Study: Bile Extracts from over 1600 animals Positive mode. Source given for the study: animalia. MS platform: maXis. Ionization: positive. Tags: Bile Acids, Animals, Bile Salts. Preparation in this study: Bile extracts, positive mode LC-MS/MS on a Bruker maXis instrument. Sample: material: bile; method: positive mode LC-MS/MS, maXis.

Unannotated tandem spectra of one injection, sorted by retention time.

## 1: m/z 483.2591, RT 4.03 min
141.0139 <20.4>
145.1004 <6.0>
161.1322 <6.6>
171.1145 <8.6>
173.1201 <6.2>
181.0972 <6.2>
189.1281 <6.9>
197.0950 <5.9>
207.1386 <9.7>
211.1092 <9.9>
211.1482 <7.4>
227.1815 <7.4>
253.1958 <19.6>
271.2061 <38.3>
272.2076 <6.9>
289.2148 <100.0>
290.2203 <20.0>
291.2202 <6.1>
480.2351 <12.0>
481.2411 <6.0>
481.3133 <7.8>
483.2593 <16.1>

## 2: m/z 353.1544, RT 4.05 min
121.0923 <5.9>
122.1004 <5.0>
125.0912 <5.0>
135.1175 <5.3>
138.0566 <9.5>
146.0901 <6.8>
163.0858 <4.9>
164.0720 <7.8>
182.1135 <6.1>
189.1665 <5.3>
195.1230 <6.5>
212.1084 <4.9>
215.1360 <5.0>
222.1517 <8.6>
224.0707 <5.4>
291.1590 <5.4>
320.1853 <6.8>
321.2156 <6.0>
322.2055 <7.9>
351.2149 <7.3>
351.2648 <7.3>
353.1572 <100.0>

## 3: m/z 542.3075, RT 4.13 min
155.0142 <9.6>
161.1324 <8.9>
173.1132 <12.3>
220.1678 <48.8>
221.1606 <9.4>
227.1300 <16.1>
229.1450 <100.0>
230.1478 <14.7>
238.1782 <36.9>
277.2152 <12.6>
283.1869 <19.7>
294.2050 <11.6>
295.2151 <9.5>
309.1079 <12.6>
318.1451 <15.9>
336.1519 <13.2>
351.2476 <32.7>
352.1455 <30.0>
374.1713 <29.7>
392.1820 <94.1>
393.1840 <18.0>
542.3069 <10.4>

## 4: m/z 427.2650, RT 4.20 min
144.1119 <3.4>
164.0964 <3.6>
182.1221 <3.4>
195.1162 <3.9>
204.0997 <5.4>
210.1431 <4.1>
215.0296 <4.0>
220.1366 <3.9>
225.1017 <7.7>
227.1094 <6.4>
296.1985 <3.4>
367.2480 <4.2>
368.1567 <3.5>
383.1861 <4.7>
394.2091 <3.4>
395.2530 <5.3>
407.2531 <3.8>
410.2371 <5.2>
412.2480 <4.3>
425.2024 <5.0>
425.2551 <8.5>
427.2687 <100.0>

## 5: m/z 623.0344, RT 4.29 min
269.9362 <4.5>
287.9445 <5.7>
289.9433 <10.7>
290.9254 <4.9>
291.9398 <5.9>
329.9537 <5.6>
331.9525 <16.5>
351.9615 <13.0>
393.9711 <24.5>
395.9656 <4.9>
413.9770 <14.2>
415.9649 <15.6>
455.9865 <17.4>
457.9904 <6.3>
475.9939 <22.3>
477.9882 <40.1>
478.9885 <4.2>
540.0074 <100.0>
541.0155 <12.0>
558.0177 <32.8>
623.0311 <96.8>

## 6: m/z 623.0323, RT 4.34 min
125.9918 <5.0>
287.9494 <4.6>
289.9394 <6.5>
291.9352 <4.7>
331.9541 <13.9>
351.9619 <6.8>
353.9556 <6.1>
373.9653 <5.0>
393.9712 <20.4>
395.9738 <4.8>
413.9711 <12.5>
415.9695 <12.9>
455.9820 <16.9>
457.9818 <6.7>
475.9959 <19.6>
477.9202 <4.4>
477.9923 <39.9>
540.0048 <100.0>
541.0013 <12.7>
558.0151 <30.7>
559.0211 <4.4>
623.0327 <80.1>

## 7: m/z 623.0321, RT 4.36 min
125.9932 <4.7>
245.9350 <5.0>
269.9340 <6.2>
287.9485 <4.4>
289.9384 <6.9>
329.9595 <6.6>
331.9556 <12.2>
333.9480 <5.6>
351.9560 <8.3>
373.9642 <5.6>
393.9698 <21.7>
413.9738 <15.0>
415.9722 <12.2>
455.9852 <15.5>
457.9775 <5.7>
475.9915 <26.8>
477.9881 <46.1>
478.9832 <4.8>
540.0056 <93.0>
541.0096 <11.6>
558.0167 <35.9>
623.0323 <100.0>

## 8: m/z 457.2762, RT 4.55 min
105.0702 <19.3>
136.0633 <6.5>
147.1177 <9.0>
149.1363 <7.4>
159.1194 <8.7>
169.0728 <7.5>
173.1007 <8.7>
184.0702 <9.3>
209.1317 <7.6>
212.1333 <7.3>
238.1405 <7.2>
267.1390 <7.6>
293.2083 <8.6>
307.1415 <12.5>
325.1563 <8.6>
407.2338 <23.1>
436.2926 <9.2>
439.2637 <42.7>
440.2779 <13.6>
454.2787 <7.2>
455.2701 <17.4>
457.2748 <100.0>

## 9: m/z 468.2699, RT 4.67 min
105.0713 <14.7>
126.0198 <11.3>
147.1165 <10.5>
149.0965 <21.2>
161.1360 <11.6>
171.1179 <11.4>
177.1300 <13.9>
200.1503 <12.5>
201.1604 <9.1>
211.1488 <12.0>
213.1726 <11.5>
215.1810 <9.2>
227.1428 <10.6>
232.1154 <9.1>
277.1966 <9.5>
337.2518 <16.4>
355.2600 <15.8>
409.2556 <24.2>
430.2896 <14.7>
465.3255 <9.1>
466.2668 <19.9>
468.2684 <100.0>

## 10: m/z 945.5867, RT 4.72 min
335.2331 <5.6>
353.2473 <9.9>
446.2825 <29.5>
447.2902 <9.6>
462.2666 <12.8>
464.2803 <100.0>
465.2835 <27.9>
466.2860 <7.1>
482.2906 <6.3>

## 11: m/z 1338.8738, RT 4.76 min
446.2878 <100.0>
447.2921 <30.5>
448.3019 <17.0>
891.5737 <48.8>
892.5768 <31.0>
893.5866 <49.7>
894.5925 <25.5>
895.5981 <13.4>
896.6069 <4.2>

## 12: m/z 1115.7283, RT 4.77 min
430.2935 <7.3>
446.2884 <100.0>
447.2931 <31.5>
448.2993 <20.4>
449.3027 <5.1>
891.5731 <13.1>
892.5815 <7.6>
893.5923 <13.4>
894.5974 <6.6>

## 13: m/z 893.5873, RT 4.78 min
287.2002 <6.8>
307.2403 <17.7>
308.2423 <5.0>
317.2247 <4.4>
325.2505 <15.2>
326.2531 <4.3>
335.2352 <25.3>
336.2399 <6.8>
337.2491 <7.0>
343.2606 <8.8>
353.2455 <29.5>
354.2481 <8.2>
355.2606 <7.3>
371.2577 <12.5>
412.2848 <7.0>
428.2773 <6.1>
430.2924 <31.1>
431.2980 <7.2>
446.2877 <100.0>
447.2921 <30.9>
448.3006 <17.7>

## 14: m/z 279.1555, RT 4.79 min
99.0465 <3.5>
105.0349 <4.6>
111.1100 <3.8>
117.0765 <5.8>
121.0829 <4.3>
136.0897 <3.6>
152.0687 <4.0>
159.1229 <3.6>
178.0734 <3.5>
178.1130 <4.1>
193.0611 <3.9>
193.1205 <84.3>
194.1268 <15.5>
213.1172 <4.6>
216.0875 <4.0>
217.1165 <3.7>
219.0607 <5.9>
219.0955 <4.0>
235.1576 <3.6>
262.1456 <3.7>
277.1558 <4.4>
279.1559 <100.0>

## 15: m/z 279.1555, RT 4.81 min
95.0884 <12.0>
107.0861 <8.7>
109.0938 <6.1>
120.0533 <7.0>
120.0849 <6.8>
121.1030 <5.6>
145.0715 <5.1>
149.0252 <5.8>
159.1145 <5.2>
167.0897 <5.4>
184.0651 <6.5>
193.1212 <54.4>
194.1178 <8.0>
204.0939 <5.1>
215.0206 <5.0>
218.1116 <10.1>
219.0650 <4.9>
219.1409 <5.8>
222.0949 <5.2>
237.1120 <5.2>
238.1070 <5.4>
279.1519 <100.0>

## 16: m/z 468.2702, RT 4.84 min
145.1007 <2.3>
159.1177 <2.2>
199.1531 <2.6>
209.1320 <2.4>
211.1426 <2.1>
227.1760 <2.2>
241.1635 <2.3>
255.1707 <2.6>
319.2411 <4.4>
335.2362 <3.9>
337.2513 <6.6>
338.2349 <2.6>
355.2676 <4.1>
356.2567 <2.3>
393.2407 <8.1>
394.2410 <2.1>
412.2874 <2.4>
430.2906 <4.2>
431.3065 <2.6>
448.3061 <2.2>
466.2372 <5.4>
468.2686 <100.0>

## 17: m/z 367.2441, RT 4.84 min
105.0636 <6.2>
107.0515 <14.2>
107.0914 <6.0>
117.0671 <8.5>
131.0863 <7.4>
133.1040 <6.5>
137.0636 <5.4>
145.0943 <7.6>
156.0751 <7.0>
157.0987 <6.9>
175.1101 <6.8>
184.0800 <6.3>
189.0902 <7.1>
217.1615 <6.1>
221.1660 <5.4>
275.1832 <13.6>
276.1783 <5.5>
311.2534 <5.7>
323.2484 <7.3>
365.2168 <13.4>
365.2774 <9.2>
367.2450 <100.0>

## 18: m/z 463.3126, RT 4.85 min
145.1015 <12.7>
159.1160 <32.5>
161.1343 <11.9>
197.1314 <11.4>
251.1787 <9.1>
285.1919 <8.9>
317.2215 <9.0>
319.2429 <15.0>
335.2350 <45.5>
336.2375 <9.3>
337.2475 <31.5>
338.2523 <10.5>
353.1847 <10.1>
353.2471 <100.0>
354.2510 <23.6>
355.2617 <31.5>
412.2707 <8.7>
428.2881 <14.4>
430.2921 <24.0>
446.2850 <60.9>
447.2929 <20.9>
463.3062 <11.3>

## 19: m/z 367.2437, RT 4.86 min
105.0714 <4.1>
134.0986 <3.4>
143.0846 <3.9>
149.0935 <4.1>
154.1140 <3.6>
154.1301 <3.7>
159.0791 <4.0>
163.0827 <3.4>
177.1416 <4.0>
186.1003 <6.1>
191.1443 <5.6>
195.1016 <5.0>
247.0820 <6.1>
250.1471 <4.5>
251.1248 <3.5>
275.2088 <3.5>
323.2396 <5.5>
324.1206 <3.6>
350.2375 <3.7>
365.1723 <4.0>
365.2285 <17.1>
367.2434 <100.0>

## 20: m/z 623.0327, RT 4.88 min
279.1521 <5.0>
289.9446 <8.7>
309.9534 <5.0>
331.9509 <12.8>
333.9510 <5.8>
351.9614 <12.2>
352.9430 <5.4>
353.9576 <7.4>
367.2445 <6.8>
373.9564 <6.9>
393.9663 <20.9>
395.9665 <5.4>
413.9735 <21.0>
415.9725 <13.7>
455.9846 <23.5>
457.9767 <9.5>
475.9927 <19.1>
477.9888 <38.6>
540.0067 <96.7>
541.0129 <11.6>
558.0176 <35.9>
623.0319 <100.0>

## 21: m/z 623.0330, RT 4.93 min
247.9327 <4.7>
287.9471 <4.3>
289.9437 <9.6>
291.9385 <4.6>
331.9523 <12.8>
351.9571 <8.7>
353.9552 <4.8>
373.9606 <4.4>
393.9737 <23.2>
395.9671 <4.9>
413.9749 <15.6>
415.9749 <16.5>
455.9889 <19.9>
457.9805 <7.1>
475.9878 <20.1>
477.9868 <40.9>
540.0060 <100.0>
541.0117 <13.7>
558.0205 <31.8>
559.0109 <4.3>
621.3942 <4.8>
623.0323 <97.2>

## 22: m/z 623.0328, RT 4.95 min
269.9309 <6.9>
274.9374 <4.9>
289.9444 <5.0>
290.9277 <6.3>
331.9519 <13.8>
351.9615 <13.6>
353.9526 <8.5>
373.9680 <7.9>
393.9697 <19.8>
395.9645 <6.0>
413.9781 <21.6>
415.9722 <17.8>
455.9840 <24.0>
457.9646 <5.7>
475.9889 <24.2>
477.9875 <42.2>
478.9890 <5.6>
540.0073 <98.4>
541.0056 <13.5>
558.0173 <30.3>
559.0206 <5.8>
623.0329 <100.0>

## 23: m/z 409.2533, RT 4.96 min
109.0961 <5.3>
121.0359 <4.1>
129.1032 <4.2>
133.0991 <7.1>
135.1160 <4.3>
171.1181 <5.4>
182.1182 <4.2>
184.0446 <5.1>
189.1290 <4.2>
258.2095 <4.5>
263.1729 <4.5>
320.2915 <8.5>
329.1514 <4.0>
335.1870 <4.5>
348.2002 <5.0>
361.2009 <6.3>
379.2061 <5.9>
391.3430 <6.2>
392.3239 <4.8>
407.2350 <79.3>
407.3056 <8.1>
409.2541 <100.0>

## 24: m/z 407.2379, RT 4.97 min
104.1111 <4.3>
109.1033 <8.7>
120.0567 <4.9>
125.0983 <4.6>
135.1158 <5.5>
171.1172 <4.6>
181.1263 <9.5>
184.0761 <7.7>
205.1257 <4.6>
210.1484 <4.6>
295.2280 <4.1>
309.1661 <5.7>
335.1959 <4.4>
337.1928 <4.4>
348.2171 <5.8>
377.2600 <4.3>
391.2898 <4.8>
391.3337 <8.1>
392.3169 <4.9>
405.2285 <4.6>
405.2577 <6.5>
407.2358 <100.0>

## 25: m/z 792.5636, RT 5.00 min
255.2095 <83.6>
256.2134 <18.3>
277.2155 <10.4>
309.2553 <54.5>
310.2589 <11.1>
319.2423 <20.1>
320.2428 <10.2>
335.2268 <13.9>
337.2496 <54.3>
338.2534 <15.7>
339.2689 <15.8>
355.2596 <22.4>
412.2818 <100.0>
413.2829 <28.5>
414.2974 <83.5>
415.3061 <18.1>
430.2949 <33.3>
431.2932 <10.9>
432.3079 <16.0>
446.2838 <19.0>
448.3039 <36.7>
449.3052 <13.4>

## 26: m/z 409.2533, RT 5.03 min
105.0738 <4.9>
125.0919 <4.4>
137.0969 <3.2>
157.1044 <4.4>
175.0782 <3.6>
199.1489 <2.9>
209.0431 <2.9>
210.1924 <5.1>
215.1804 <5.0>
239.1812 <4.1>
247.0841 <2.9>
255.1991 <3.9>
269.1163 <2.8>
269.1404 <4.2>
281.1297 <4.8>
281.1466 <5.0>
299.1345 <3.4>
375.3181 <5.1>
376.2599 <2.9>
391.3311 <3.0>
407.2314 <10.2>
409.2539 <100.0>

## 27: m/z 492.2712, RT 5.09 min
98.9882 <19.2>
105.0713 <17.2>
121.1019 <18.1>
135.1156 <14.1>
151.1114 <56.5>
153.0903 <16.8>
161.1331 <14.5>
169.0819 <18.1>
173.1259 <14.6>
201.0969 <16.7>
227.1251 <27.1>
231.2143 <16.9>
249.2180 <31.7>
277.2126 <100.0>
278.2051 <14.2>
279.2275 <19.8>
320.2579 <16.2>
351.2562 <38.5>
352.2566 <15.7>
353.2717 <17.6>
490.3126 <16.1>
492.2735 <36.3>

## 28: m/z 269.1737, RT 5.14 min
95.0842 <10.8>
105.0680 <8.5>
107.0867 <10.1>
109.0287 <6.6>
131.0885 <8.6>
133.1034 <6.3>
138.0551 <4.3>
147.1183 <5.5>
159.1176 <7.1>
160.1211 <5.6>
161.1333 <4.1>
177.1385 <4.4>
207.0929 <5.9>
210.1023 <100.0>
211.1019 <6.2>

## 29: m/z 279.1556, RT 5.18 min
109.1032 <4.8>
121.1019 <5.1>
133.0698 <5.3>
133.1030 <4.2>
147.0477 <5.1>
149.0270 <6.7>
151.0291 <4.2>
165.0578 <6.8>
167.0620 <4.3>
175.1074 <7.1>
177.0882 <8.4>
178.1218 <4.0>
193.0958 <6.4>
193.1190 <13.4>
218.1132 <4.7>
219.0755 <8.6>
219.1038 <19.2>
220.1081 <8.9>
237.1113 <20.9>
261.1792 <4.0>
277.2021 <7.4>
279.1565 <100.0>

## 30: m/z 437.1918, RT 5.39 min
107.0866 <2.2>
140.0703 <4.3>
151.1070 <2.6>
163.1151 <2.1>
178.0581 <2.1>
178.1104 <2.0>
184.0705 <2.8>
185.0817 <2.1>
189.1387 <1.8>
210.2251 <1.8>
259.1212 <3.8>
285.2393 <2.3>
293.2171 <2.4>
296.1691 <1.8>
303.0930 <3.4>
303.1237 <4.5>
353.1924 <4.9>
353.3448 <2.0>
369.1851 <1.9>
405.2952 <2.1>
435.2673 <4.5>
437.1932 <100.0>

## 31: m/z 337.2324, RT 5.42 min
109.0400 <6.1>
133.0956 <9.5>
140.1035 <6.9>
159.1096 <5.6>
169.1012 <6.9>
193.0928 <6.9>
193.1440 <5.5>
194.1261 <9.7>
195.1010 <6.3>
238.1498 <6.9>
240.0930 <6.1>
249.2244 <10.4>
255.0849 <7.4>
256.1403 <6.9>
256.1745 <7.4>
277.1794 <5.4>
277.2193 <29.5>
294.2457 <5.7>
305.2230 <58.0>
306.2164 <19.1>
335.2167 <100.0>
337.2288 <33.5>

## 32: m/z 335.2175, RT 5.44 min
109.0701 <5.7>
109.0977 <8.4>
113.1002 <6.7>
129.0698 <6.0>
131.0859 <9.9>
133.1020 <8.3>
140.1058 <5.7>
143.0798 <6.4>
171.1168 <6.6>
173.1354 <10.6>
185.1025 <6.8>
185.1337 <5.8>
189.1619 <8.1>
193.1314 <6.3>
195.1118 <10.1>
211.1343 <6.0>
277.2231 <19.1>
294.2257 <8.7>
305.2156 <22.4>
306.2302 <7.9>
320.2910 <11.5>
335.2194 <100.0>

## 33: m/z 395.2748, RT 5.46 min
110.0704 <14.7>
111.0729 <2.9>
133.1031 <3.0>
147.0809 <2.8>
150.0264 <2.0>
156.0775 <15.4>
157.0842 <2.8>
169.1030 <1.8>
175.1227 <2.0>
184.0725 <5.1>
194.0878 <1.8>
195.0912 <4.1>
277.1815 <3.4>
333.1829 <1.8>
335.1971 <2.2>
335.2264 <2.1>
375.2358 <2.1>
377.2292 <1.9>
379.2471 <3.1>
393.2141 <2.0>
393.2609 <15.7>
395.2726 <100.0>

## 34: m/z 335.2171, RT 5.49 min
95.0503 <2.8>
98.0920 <2.9>
105.0693 <3.2>
110.1039 <4.2>
119.0839 <3.8>
133.1005 <4.6>
161.1362 <3.2>
165.1314 <4.4>
169.1014 <3.2>
175.1176 <3.3>
176.1166 <3.2>
193.1487 <3.5>
194.1614 <3.3>
195.0983 <5.4>
196.0999 <3.5>
229.0601 <2.9>
247.0897 <2.7>
294.2390 <9.8>
305.2131 <5.5>
316.1957 <3.0>
320.2919 <14.4>
335.2169 <100.0>

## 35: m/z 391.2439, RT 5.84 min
105.0724 <3.6>
109.0940 <6.2>
110.1133 <1.9>
111.0896 <5.2>
149.0236 <24.0>
150.0261 <2.7>
176.1464 <2.6>
179.1792 <2.7>
184.0726 <4.6>
218.0761 <2.3>
222.1495 <2.6>
228.9834 <2.7>
307.1625 <2.0>
320.3109 <2.1>
331.2738 <3.5>
334.2423 <2.2>
337.2756 <1.9>
349.2845 <6.1>
353.2159 <1.9>
376.3607 <4.0>
389.3335 <2.6>
391.2427 <100.0>

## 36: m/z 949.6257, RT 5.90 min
104.1079 <16.1>
184.0735 <36.3>
459.2447 <4.9>
478.3241 <5.3>
496.3374 <100.0>
497.3398 <26.0>
498.3417 <4.9>
518.3160 <10.0>

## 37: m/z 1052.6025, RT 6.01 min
104.1082 <6.6>
184.0737 <8.8>
216.0633 <8.2>
308.2959 <6.7>
337.2769 <5.8>
339.2872 <100.0>
340.2882 <25.2>
419.2491 <10.5>
462.2986 <21.5>
463.3011 <7.8>
480.3057 <72.7>
481.3122 <14.8>
482.3222 <6.2>
485.2650 <5.0>
522.3546 <17.2>
523.3524 <5.4>
544.3396 <13.1>
545.3384 <4.4>
570.3543 <12.3>

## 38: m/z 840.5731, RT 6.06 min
104.1066 <35.2>
146.9792 <5.8>
339.2849 <7.0>
459.2433 <7.8>
485.2622 <87.2>
486.2654 <21.9>
542.3254 <5.5>
544.3347 <100.0>
545.3383 <32.7>
546.2787 <10.4>
546.3389 <4.7>

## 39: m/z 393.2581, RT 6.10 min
125.0017 <3.6>
149.0242 <19.8>
151.0431 <2.4>
173.1043 <3.3>
184.0428 <2.2>
184.0741 <12.8>
266.1475 <2.4>
290.2068 <8.1>
293.2977 <2.6>
304.2866 <3.4>
333.2838 <6.2>
333.3258 <5.9>
334.2906 <4.1>
351.2996 <32.0>
352.3028 <5.8>
376.3552 <2.2>
378.3520 <2.4>
390.3542 <8.2>
391.2410 <14.1>
391.3285 <8.0>
391.3602 <9.0>
393.2559 <100.0>

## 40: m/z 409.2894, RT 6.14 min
95.0873 <1.9>
109.0992 <2.1>
124.0789 <1.8>
130.0506 <4.4>
134.0555 <2.4>
147.0771 <2.2>
152.0688 <14.2>
184.0687 <6.0>
192.9643 <1.9>
320.2699 <2.2>
320.2941 <3.2>
322.3097 <10.0>
365.3073 <3.3>
367.2451 <13.1>
368.2463 <3.1>
378.3152 <1.9>
391.3631 <2.5>
393.3459 <2.0>
407.2605 <2.3>
407.2895 <2.2>
407.3230 <4.9>
409.2915 <100.0>

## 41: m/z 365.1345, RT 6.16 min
105.0357 <7.0>
105.0732 <3.0>
107.0854 <2.9>
151.1135 <2.8>
163.0740 <4.5>
184.0752 <8.5>
192.1327 <2.6>
204.1303 <3.7>
206.1089 <2.5>
206.1220 <3.8>
243.0965 <5.2>
244.1014 <3.5>
262.1857 <6.9>
278.1725 <10.6>
279.1578 <3.1>
296.2910 <3.3>
307.2614 <5.7>
310.3127 <3.0>
332.2171 <4.6>
334.3123 <2.7>
363.3349 <10.1>
365.1337 <100.0>

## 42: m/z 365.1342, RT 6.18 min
124.9999 <2.8>
163.0795 <4.7>
180.1404 <3.7>
184.0710 <16.9>
192.1412 <3.9>
204.1384 <9.9>
206.1177 <7.1>
222.1447 <2.6>
234.1417 <2.5>
240.2733 <2.5>
243.0956 <6.1>
262.1753 <2.8>
278.1722 <13.4>
279.1822 <4.3>
307.2580 <5.2>
332.2188 <6.4>
334.3227 <5.7>
335.3305 <2.6>
346.2393 <3.6>
362.3399 <4.5>
363.3389 <5.9>
365.1347 <100.0>

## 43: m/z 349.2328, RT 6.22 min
119.0876 <4.3>
121.1005 <3.7>
135.0823 <2.9>
157.1030 <4.5>
162.1198 <3.0>
180.1383 <3.1>
184.0722 <2.7>
190.9601 <3.0>
191.1132 <2.6>
209.1140 <2.8>
210.1260 <3.9>
213.0325 <2.7>
237.1276 <3.8>
249.1307 <4.7>
260.1664 <2.8>
261.0905 <3.0>
281.1458 <2.8>
287.1258 <3.6>
292.1961 <5.9>
304.3034 <6.1>
305.2862 <3.5>
349.2326 <100.0>

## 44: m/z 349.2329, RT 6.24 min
95.0837 <5.0>
105.0646 <4.1>
112.0836 <3.3>
123.1174 <3.3>
137.0700 <3.9>
138.1175 <4.9>
147.1171 <3.8>
165.1209 <4.5>
176.1465 <4.2>
199.1550 <3.8>
218.1185 <3.8>
218.1415 <5.6>
218.1622 <3.8>
236.1629 <9.3>
304.3034 <9.0>
305.1524 <3.4>
305.3015 <5.5>
308.2473 <3.5>
334.3370 <3.3>
347.3034 <5.0>
347.3391 <7.6>
349.2324 <100.0>

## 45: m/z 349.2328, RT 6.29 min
97.0975 <2.4>
105.0723 <1.6>
109.0939 <3.2>
121.1037 <2.3>
161.1269 <2.2>
166.9843 <1.5>
187.1498 <2.0>
209.1171 <5.3>
210.1135 <1.5>
235.1294 <1.7>
241.1914 <3.6>
248.1620 <1.5>
261.1060 <1.8>
265.1052 <2.0>
279.2318 <2.1>
287.1001 <1.9>
289.1766 <2.2>
292.1931 <1.9>
307.1510 <3.1>
347.2310 <1.9>
347.3322 <2.9>
349.2332 <100.0>

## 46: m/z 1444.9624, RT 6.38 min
341.3018 <4.1>
464.3114 <5.6>
482.3212 <100.0>
483.3257 <25.4>
484.3290 <4.8>
963.6419 <11.8>
964.6469 <6.9>

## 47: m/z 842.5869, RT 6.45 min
104.1075 <27.9>
341.3007 <4.1>
487.2775 <81.3>
488.2832 <18.8>
546.3514 <100.0>
547.3556 <28.5>
548.3599 <5.7>

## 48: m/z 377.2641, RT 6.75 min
105.0697 <5.7>
107.0847 <3.0>
116.0741 <3.0>
121.0988 <3.9>
145.1006 <2.9>
147.1167 <3.4>
159.1185 <4.9>
175.1465 <5.4>
205.1807 <2.7>
237.1467 <4.6>
274.2134 <7.8>
287.2309 <5.1>
292.2289 <6.5>
293.1543 <3.0>
335.2158 <12.0>
337.2289 <3.5>
348.2482 <5.0>
375.2013 <4.7>
375.2409 <9.1>
375.2839 <11.2>
375.3604 <4.6>
377.2638 <100.0>

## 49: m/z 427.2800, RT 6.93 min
109.1007 <9.3>
120.0810 <100.0>
121.0824 <9.6>
121.1051 <4.5>
135.1165 <4.1>
145.1029 <4.0>
149.0631 <6.0>
155.0902 <4.6>
166.0519 <4.9>
166.0846 <22.7>
175.1501 <5.3>
177.1534 <10.2>
184.0751 <33.4>
330.2473 <11.3>
348.2597 <5.4>
404.2674 <7.8>
425.2867 <7.6>
427.2795 <20.5>

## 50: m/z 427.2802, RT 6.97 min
120.0807 <24.2>
121.0813 <3.0>
125.0009 <1.0>
135.1203 <1.2>
149.0641 <1.4>
166.0628 <1.1>
166.0877 <6.1>
184.0738 <8.2>
261.2162 <1.1>
330.2272 <1.7>
330.2453 <1.8>
397.2623 <2.4>
425.2683 <1.0>
427.2795 <100.0>

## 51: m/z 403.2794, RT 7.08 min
105.0696 <5.3>
120.0806 <100.0>
121.0838 <9.2>
131.0783 <4.3>
133.1021 <7.2>
145.1017 <6.1>
147.1163 <4.4>
149.0578 <5.1>
159.1191 <5.9>
166.0881 <24.8>
167.0904 <4.2>
169.0993 <4.8>
183.1184 <4.8>
201.1641 <4.6>
215.1802 <5.3>
295.2361 <7.9>
313.2529 <6.5>
403.2806 <56.4>

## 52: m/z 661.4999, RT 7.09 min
95.0862 <6.3>
109.1014 <8.5>
123.1162 <4.5>
221.2250 <5.1>
239.2356 <65.4>
240.2381 <11.5>
257.2466 <8.7>
313.2713 <100.0>
314.2754 <19.9>
331.2225 <13.5>
331.2816 <13.0>

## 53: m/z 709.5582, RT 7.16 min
353.2642 <100.0>
354.2677 <20.1>
377.2657 <4.9>
379.2798 <79.2>
380.2829 <18.2>

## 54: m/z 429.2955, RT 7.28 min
103.0545 <5.1>
120.0811 <100.0>
121.0856 <8.7>
131.0520 <4.7>
166.0856 <29.5>
184.0743 <10.1>
429.2926 <58.7>

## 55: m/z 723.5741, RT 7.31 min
364.2809 <18.4>
365.2803 <6.5>
367.2789 <34.0>
368.2816 <7.5>
369.2941 <32.0>
370.2986 <5.0>
379.2804 <100.0>
380.2832 <25.1>
721.5247 <5.1>

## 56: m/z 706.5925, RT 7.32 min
184.0733 <12.9>
350.3006 <100.0>
351.3040 <22.3>
353.2646 <7.8>
379.2794 <48.4>
380.2827 <9.4>

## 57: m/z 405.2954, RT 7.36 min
98.9842 <3.8>
105.0728 <3.1>
119.0878 <2.5>
120.0769 <3.9>
133.0976 <4.3>
147.1156 <2.2>
151.0827 <2.2>
177.1355 <2.3>
185.1341 <2.5>
199.1520 <3.1>
205.2008 <2.5>
216.1790 <3.6>
233.1870 <2.6>
265.1802 <3.1>
292.2951 <2.4>
297.2576 <2.1>
315.2609 <4.3>
337.2093 <3.8>
365.2023 <2.2>
403.2977 <5.6>
403.3296 <12.8>
405.2972 <100.0>

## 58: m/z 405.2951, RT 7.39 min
95.0891 <1.4>
119.0866 <1.7>
120.0800 <4.9>
131.0498 <1.3>
136.0786 <1.5>
145.0978 <1.3>
151.0741 <1.4>
153.0533 <1.4>
159.1171 <2.3>
173.1389 <1.4>
184.0729 <4.5>
217.1940 <1.3>
233.1789 <1.3>
235.0994 <1.6>
264.2839 <1.3>
307.2117 <1.3>
339.2148 <1.3>
361.2934 <1.4>
403.2398 <1.5>
403.2827 <4.8>
403.3264 <18.2>
405.2964 <100.0>

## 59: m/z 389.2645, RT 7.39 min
124.0840 <2.7>
135.0815 <2.3>
136.1029 <2.2>
140.0848 <2.3>
149.0248 <9.3>
182.1287 <2.5>
203.0237 <2.2>
213.0594 <2.1>
250.9292 <3.1>
265.1945 <2.3>
267.1622 <2.2>
347.2260 <7.0>
350.2477 <2.7>
363.2159 <2.8>
386.3710 <7.5>
387.3761 <6.9>
389.2608 <100.0>

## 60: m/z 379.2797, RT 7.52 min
109.1036 <11.5>
112.0800 <4.8>
131.0801 <4.4>
147.1111 <4.5>
160.0516 <4.3>
172.1160 <6.6>
197.1328 <5.7>
207.1794 <8.6>
213.1689 <4.6>
264.2218 <4.8>
264.2634 <36.3>
265.2710 <7.1>
282.2656 <5.6>
287.2430 <5.4>
302.2885 <9.9>
331.2052 <7.5>
336.3212 <8.7>
340.1978 <4.4>
362.2936 <14.4>
363.3147 <6.2>
377.2666 <96.7>
379.2801 <100.0>

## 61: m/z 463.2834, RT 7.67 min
95.0866 <13.0>
137.0599 <32.3>
139.0742 <26.5>
151.0756 <33.3>
159.0787 <100.0>
165.0558 <23.3>
167.0496 <14.3>
167.0646 <15.4>
175.0744 <15.6>
177.0895 <85.1>
178.0907 <15.9>
179.0690 <38.2>
181.0873 <12.3>
207.0461 <25.0>
207.1420 <16.2>
403.3552 <28.4>
415.3198 <72.4>
416.3224 <25.1>
427.3485 <13.9>
445.3663 <41.4>
446.3701 <26.9>
463.2767 <75.8>

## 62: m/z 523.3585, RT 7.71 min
104.1068 <5.9>
109.1042 <4.1>
125.0006 <4.1>
184.0727 <47.8>
185.0760 <3.9>
209.0774 <12.9>
211.0919 <9.9>
212.0973 <2.6>
313.2744 <4.1>
335.2415 <1.9>
520.3750 <2.6>
520.4049 <2.7>
521.2191 <2.3>
521.3403 <36.6>
523.3587 <100.0>

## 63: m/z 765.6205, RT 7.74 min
184.0729 <4.6>
381.2955 <33.7>
382.2987 <7.4>
407.3109 <100.0>
408.3148 <25.2>
